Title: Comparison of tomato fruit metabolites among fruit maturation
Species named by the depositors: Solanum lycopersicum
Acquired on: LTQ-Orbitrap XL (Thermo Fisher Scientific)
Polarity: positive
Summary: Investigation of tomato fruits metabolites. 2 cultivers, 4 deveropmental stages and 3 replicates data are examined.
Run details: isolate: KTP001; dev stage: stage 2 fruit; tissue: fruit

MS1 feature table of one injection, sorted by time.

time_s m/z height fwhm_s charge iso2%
618 400.160 1.2e5 17 - -
618 199.180 7.3e4 110 - -
618 225.528 5.6e4 17 - -
618 217.542 4.8e4 20 - -
618 325.113 4.5e4 18 - -
618 455.027 4.3e4 25 - -
618 457.155 4.0e4 17 - -
618 344.228 3.2e4 22 - -
619 145.028 8.1e4 9 - -
619 374.076 5.8e4 12 - -
619 425.066 5.6e4 17 - -
621 355.110 1.7e5 17 1 95
621 335.134 5.7e4 14 - -
621 226.547 4.7e4 17 - -
621 578.337 3.6e4 18 - -
622 370.171 5.2e4 12 - -
622 578.202 5.1e4 21 - -
622 238.055 3.6e4 17 - -
622 248.113 3.5e4 22 - -
624 334.140 5.8e4 11 - -
624 327.048 5.8e4 14 - -
624 439.055 5.7e4 23 - -
624 353.144 3.4e4 15 - -
624 578.080 3.3e4 10 - -
626 241.107 1.1e5 14 1 -
627 282.097 9.0e4 13 - -
629 436.181 3.5e4 12 - -
632 434.238 4.4e4 15 - -
634 406.207 2.1e5 13 1 -
634 177.055 4.5e4 11 - -
634 578.429 3.7e4 20 - -
636 354.176 2.4e5 15 1 -
636 175.097 1.3e5 15 - -
636 157.086 1.0e5 18 - -
636 327.052 4.8e4 16 - -
638 578.372 3.6e4 25 - -
640 607.234 8.2e4 15 1 -
642 568.260 6.2e4 17 - -
642 295.165 4.0e4 9 - -
645 199.198 5.6e4 13 - -
647 374.144 1.1e5 11 - -
649 199.200 6.0e4 23 - -
649 276.217 5.9e4 21 - -
649 327.057 4.8e4 8 - -
649 578.293 4.0e4 10 - -
649 237.187 3.2e4 93 - -
651 406.171 4.9e4 13 - -
651 578.514 3.5e4 22 - -
651 227.091 3.3e4 17 - -
653 450.270 3.3e4 28 - -
657 210.076 5.8e4 15 - -
657 327.062 4.5e4 10 - -
657 578.154 4.3e4 17 - -
657 120.081 3.9e4 17 - -
659 464.213 1.5e5 13 1 -
659 123.080 1.0e5 652 - -
659 389.155 7.4e4 15 - -
659 457.112 6.4e4 15 - -
659 441.175 3.2e4 8 - -
661 428.155 7.3e4 13 1 -
661 502.239 4.0e4 13 - -
661 290.160 4.0e4 20 - -
663 277.166 7.4e4 11 - -
664 199.200 6.4e4 37 - -
666 578.160 3.6e4 13 - -
668 207.065 7.5e4 11 - -
670 404.155 1.2e5 13 1 -
670 578.281 3.9e4 25 - -
670 416.373 3.3e4 37 - -
672 129.139 7.7e4 16 - -
672 348.202 3.6e4 44 - -
672 279.243 3.2e4 11 - -
673 225.149 2.3e5 14 1 -
673 151.112 1.9e5 14 - -
673 404.228 8.4e4 13 1 -
673 357.118 8.2e4 14 1 -
673 432.259 7.9e4 18 1 -
673 199.202 6.8e4 5 - -
673 327.044 5.5e4 18 - -
673 389.217 3.2e4 13 - -
675 207.138 2.3e5 18 1 -
675 177.055 6.8e4 16 - -
675 578.256 4.6e4 16 - -
675 578.242 3.9e4 22 - -
675 227.164 3.5e4 11 - -
675 187.133 3.3e4 11 - -
677 597.182 5.6e4 15 - -
677 578.453 3.4e4 15 - -
677 374.145 3.3e4 18 - -
681 169.662 1.0e5 13 2 -
681 400.218 1.0e5 11 1 -
681 274.201 8.0e4 18 1 -
681 394.244 6.7e4 15 - -
681 193.071 6.2e4 13 - -
681 161.149 4.1e4 20 - -
681 578.137 3.4e4 15 - -
683 178.175 7.1e4 17 2 -
683 355.343 5.6e4 13 - -
683 164.042 3.1e4 15 - -
685 199.196 5.8e4 13 - -
685 167.107 3.7e4 22 - -
685 214.067 3.1e4 17 - -
686 209.117 1.7e5 15 1 -
686 434.238 1.3e5 22 1 -
686 411.162 6.8e4 15 - -
686 794.381 3.6e4 13 - -
688 191.107 7.6e4 15 - -
688 578.219 3.6e4 17 - -
688 443.100 3.5e4 13 - -
690 327.046 4.4e4 13 - -
692 464.213 1.4e5 13 1 -
692 325.113 3.8e4 11 - -
692 285.133 3.2e4 13 - -
694 684.235 2.2e5 13 1 -
694 246.170 5.1e4 22 - -
696 474.176 7.3e4 15 1 -
696 327.040 5.3e4 9 - -
696 225.112 5.1e4 15 - -
696 408.223 3.6e4 15 1 -
696 578.195 3.4e4 78 - -
697 293.117 4.8e4 11 - -
697 199.193 4.3e4 9 - -
697 578.268 3.7e4 33 - -
697 387.165 3.3e4 13 - -
699 404.228 1.3e5 13 1 -
699 321.148 4.5e4 11 - -
699 423.179 4.3e4 13 - -
699 123.117 3.5e4 19 - -
701 290.150 6.9e4 13 - -
701 369.191 5.3e4 13 - -
701 191.085 4.7e4 13 - -
701 427.157 3.1e4 9 - -
705 230.175 6.9e4 13 - -
705 578.401 3.6e4 15 - -
707 359.170 4.3e4 11 - -
707 197.117 4.2e4 155 - -
707 177.112 3.2e4 9 - -
709 327.074 4.9e4 9 - -
712 905.256 6.2e4 13 1 -
712 578.118 3.2e4 26 - -
714 436.342 6.0e4 282 - -
714 440.149 5.7e4 9 1 -
714 578.333 3.2e4 52 - -
716 388.254 4.9e4 17 - -
716 390.643 3.3e4 17 - -
718 596.255 1.7e5 9 1 -
718 487.192 1.2e5 11 1 -
718 325.139 7.9e4 9 - -
718 404.155 6.2e4 11 - -
720 225.076 6.8e4 13 - -
720 245.138 5.4e4 22 - -
720 327.056 3.3e4 13 - -
722 340.103 3.5e4 15 - -
724 320.243 1.4e5 13 1 -
724 327.042 4.0e4 11 - -
726 235.184 4.8e4 20 - -
726 339.107 4.2e4 15 - -
727 274.201 1.0e5 17 1 -
727 206.081 3.7e4 17 - -
727 578.413 3.2e4 24 - -
729 252.087 1.1e5 17 1 -
729 340.196 3.2e4 13 - -
731 540.229 2.4e5 11 1 -
731 361.149 1.3e5 11 1 -
731 387.201 4.1e4 13 - -
733 199.096 4.4e4 17 - -
735 578.550 3.7e4 11 - -
737 578.320 3.3e4 13 - -
737 291.181 3.2e4 13 - -
738 773.214 2.1e5 11 1 7
738 327.020 5.0e4 15 - -
738 382.207 3.9e4 11 - -
740 202.123 5.8e4 11 - -
740 327.029 3.9e4 16 - -
742 229.143 2.0e5 22 1 -
742 536.197 1.4e5 13 1 -
742 211.133 8.6e4 24 - -
742 205.143 7.5e4 11 - -
742 384.223 5.9e4 11 - -
742 413.207 5.2e4 11 - -
742 527.286 4.2e4 13 - -
742 391.196 3.4e4 17 - -
744 408.223 1.4e5 22 1 -
744 336.155 7.7e4 11 2 -
744 411.113 4.1e4 32 - -
744 203.128 3.5e4 15 - -
746 596.218 5.5e4 11 - -
748 327.037 5.0e4 13 - -
748 318.227 4.4e4 45 - -
748 578.245 4.1e4 11 - -
748 578.380 3.4e4 24 - -
749 464.176 5.9e4 11 - -
749 484.200 4.8e4 15 - -
749 312.228 3.2e4 7 - -
753 199.199 6.1e4 24 - -
753 327.043 4.0e4 17 - -
755 237.187 3.5e4 218 - -
757 542.244 3.4e4 10 - -
759 201.112 7.6e4 13 - -
759 525.218 7.2e4 11 1 -
